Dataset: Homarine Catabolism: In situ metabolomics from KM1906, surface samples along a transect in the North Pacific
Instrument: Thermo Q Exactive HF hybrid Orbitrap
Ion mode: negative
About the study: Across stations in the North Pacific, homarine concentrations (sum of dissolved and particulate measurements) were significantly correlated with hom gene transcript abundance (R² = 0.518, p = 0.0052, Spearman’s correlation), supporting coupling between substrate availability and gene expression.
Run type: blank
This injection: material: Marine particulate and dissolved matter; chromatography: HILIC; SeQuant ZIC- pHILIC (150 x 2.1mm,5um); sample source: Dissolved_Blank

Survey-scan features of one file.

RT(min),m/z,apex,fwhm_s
2.25,172.040,1.5e7,4
2.25,145.040,2.5e6,4
2.25,138.019,1.9e6,4
2.25,186.056,1.3e6,4
2.25,237.125,8.9e5,4
2.25,150.055,7.6e5,4
2.25,158.061,7.5e5,5
2.25,192.030,7.5e5,4
2.25,189.019,7.4e5,4
2.25,198.056,7.3e5,4
2.25,135.044,6.2e5,4
2.25,157.086,6.2e5,4
2.25,92.050,5.8e5,4
2.25,128.050,4.7e5,3
2.25,169.086,4.7e5,4
2.25,143.071,4.5e5,5
2.25,148.040,4.5e5,4
2.25,225.031,4.4e5,4
2.25,101.060,4.4e5,5
2.25,196.040,4.3e5,5
2.25,149.024,4.1e5,4
2.27,117.045,6.7e5,14
2.27,199.051,4.5e5,6
2.33,80.964,8.2e5,59
2.34,61.987,2.2e6,6
2.34,210.060,4.5e5,23
2.37,172.957,1.6e6,160
2.37,154.947,4.7e5,161
2.39,138.019,1.5e6,15
2.42,61.001,3.9e5,34
2.43,61.017,8.3e5,11
2.43,211.911,4.4e5,7
2.43,212.236,3.5e5,11
2.46,214.082,5.9e5,10
2.53,61.987,2.3e6,6
2.57,106.040,2.2e6,4
2.57,107.035,5.2e5,5
2.57,132.056,3.8e5,5
2.57,109.040,3.6e5,4
2.59,144.045,5.0e6,20
2.65,156.996,6.9e6,21
2.65,121.029,4.9e5,47
2.66,61.987,2.2e6,10
2.68,136.040,6.0e5,63
2.71,94.029,1.0e6,37
2.72,106.040,1.5e6,13
2.72,109.040,3.9e5,29
2.72,107.035,3.7e5,14
2.89,80.964,8.5e5,37
2.90,61.987,2.4e6,6
2.96,139.965,7.6e5,9
2.98,129.060,4.6e6,23
3.03,61.987,2.1e6,6
3.03,214.082,5.9e5,23
3.09,211.912,4.0e5,5
3.10,61.987,2.3e6,7
3.10,61.017,9.3e5,5
3.10,212.236,4.2e5,5
3.10,61.001,4.0e5,25
3.22,106.040,2.8e6,6
3.22,107.035,6.3e5,4
3.22,109.040,5.1e5,9
3.22,132.056,3.9e5,4
3.22,91.029,3.9e5,6
3.27,83.024,9.1e5,9
3.36,61.987,2.1e6,13
3.39,106.040,1.8e6,7
3.47,61.987,2.3e6,9
3.58,61.987,2.4e6,6
3.61,214.081,5.4e5,33
3.62,94.029,6.3e5,24
3.64,138.019,1.8e6,23
3.67,107.035,4.3e5,6
3.73,61.987,2.3e6,12
3.79,122.024,1.1e6,7
3.82,115.026,3.5e6,10
3.84,114.019,1.9e6,19
3.87,83.024,6.8e5,18
3.87,107.035,3.9e5,6
3.87,108.044,3.8e5,12
3.94,61.017,5.0e5,21
3.97,122.024,2.0e6,36
4.07,106.040,1.8e6,4
4.10,80.964,1.0e6,15
4.11,61.987,2.3e6,11
4.11,214.082,5.8e5,17
4.11,210.060,5.1e5,21
4.13,61.017,6.7e5,4
4.13,211.912,4.0e5,7
4.19,80.964,9.9e5,12
4.20,61.987,2.2e6,4
4.22,94.029,7.2e5,6
4.25,96.976,4.1e5,320
4.29,106.040,2.8e6,4
4.29,83.024,9.0e5,6
4.29,107.035,5.7e5,5
4.29,82.040,4.5e5,5
4.29,91.029,4.2e5,4
4.29,132.056,3.7e5,4
4.34,61.987,2.2e6,16
4.36,138.019,6.9e5,42
4.36,116.928,4.3e5,12
4.37,61.017,5.6e5,8
4.37,61.001,4.2e5,39
4.40,83.024,9.2e5,4
4.40,109.040,4.8e5,5
4.49,76.969,9.4e5,119
4.49,116.928,4.4e5,33
4.56,80.964,8.0e5,27
4.57,214.081,5.7e5,18
4.59,106.040,1.8e6,4
4.59,107.035,3.9e5,7
4.65,61.987,2.2e6,13
4.80,94.029,2.3e6,27
4.80,80.964,8.4e5,31
4.88,188.035,6.4e5,42
4.89,106.040,2.5e6,4
4.89,83.024,8.0e5,5
4.89,107.035,6.1e5,4
4.89,109.040,5.6e5,4
4.99,106.040,2.1e6,4
4.99,107.035,4.6e5,4
4.99,109.040,4.2e5,4
5.02,76.969,9.3e5,26
5.05,235.954,4.4e5,12
5.10,106.040,2.0e6,4
5.17,146.965,2.6e6,41
5.20,61.001,3.7e5,18
5.22,209.949,4.2e5,37
5.28,62.013,1.1e6,4
5.28,61.017,4.4e5,4
5.31,61.861,4.5e5,10
5.31,62.114,4.1e5,9
5.33,61.978,1.0e6,14
5.34,106.040,2.6e6,4
5.34,124.983,4.7e5,30
5.36,214.082,4.8e5,12
5.37,62.984,2.0e6,18
5.37,61.961,1.7e6,17
5.37,61.978,8.7e5,9
5.37,161.913,4.3e5,22
5.39,63.991,4.1e6,20
5.40,61.987,4.5e8,20
5.42,106.040,5.8e6,4
5.42,83.024,1.1e6,6
5.42,107.035,7.7e5,4
5.42,109.040,6.0e5,5
5.45,62.012,1.5e6,5
5.45,61.996,1.4e6,85
5.45,62.991,6.9e5,18
5.45,61.861,5.1e5,4
5.56,106.040,1.8e6,6
5.56,83.024,7.7e5,15
5.56,109.040,3.7e5,11
5.57,76.969,8.1e5,28
5.63,211.912,4.2e5,6
5.65,61.017,8.9e5,5
5.65,212.235,3.5e5,5
5.66,61.001,4.1e5,64
5.69,235.954,4.6e5,24
5.76,179.087,2.0e6,29
5.80,61.017,5.8e5,7
5.89,106.040,1.5e6,6
5.89,83.024,6.9e5,6
5.97,76.969,9.7e5,24
6.05,146.965,5.6e5,4
6.08,106.040,1.6e6,6
6.10,96.976,3.5e5,6
6.13,83.024,5.3e5,6
6.13,109.040,3.8e5,6
6.14,214.082,5.4e5,13
6.19,61.987,4.3e6,13
6.22,106.040,1.4e6,4
6.24,83.024,4.9e5,12
6.39,76.969,9.8e5,31
6.41,137.024,3.7e5,30
6.42,61.987,3.9e6,7
6.42,214.081,4.7e5,15
6.50,106.040,2.4e6,4
6.50,107.035,6.4e5,6
6.52,61.987,4.6e6,7
6.52,83.024,7.0e5,5
6.59,106.040,3.1e6,3
6.59,83.024,8.2e5,4
6.59,109.040,6.6e5,4
6.59,107.035,6.3e5,4
6.59,91.029,4.6e5,4
6.59,145.051,3.7e5,5
6.59,82.040,3.6e5,7
6.69,106.040,2.5e6,4
6.69,83.024,8.5e5,4
6.69,109.040,5.1e5,4
6.69,107.035,4.8e5,3
6.74,61.987,3.6e6,13
6.78,61.017,5.5e5,12
6.88,106.040,1.6e6,8
6.91,61.987,3.6e6,13
6.92,76.969,1.0e6,27
7.02,200.002,2.2e6,25
7.12,61.017,4.4e5,5
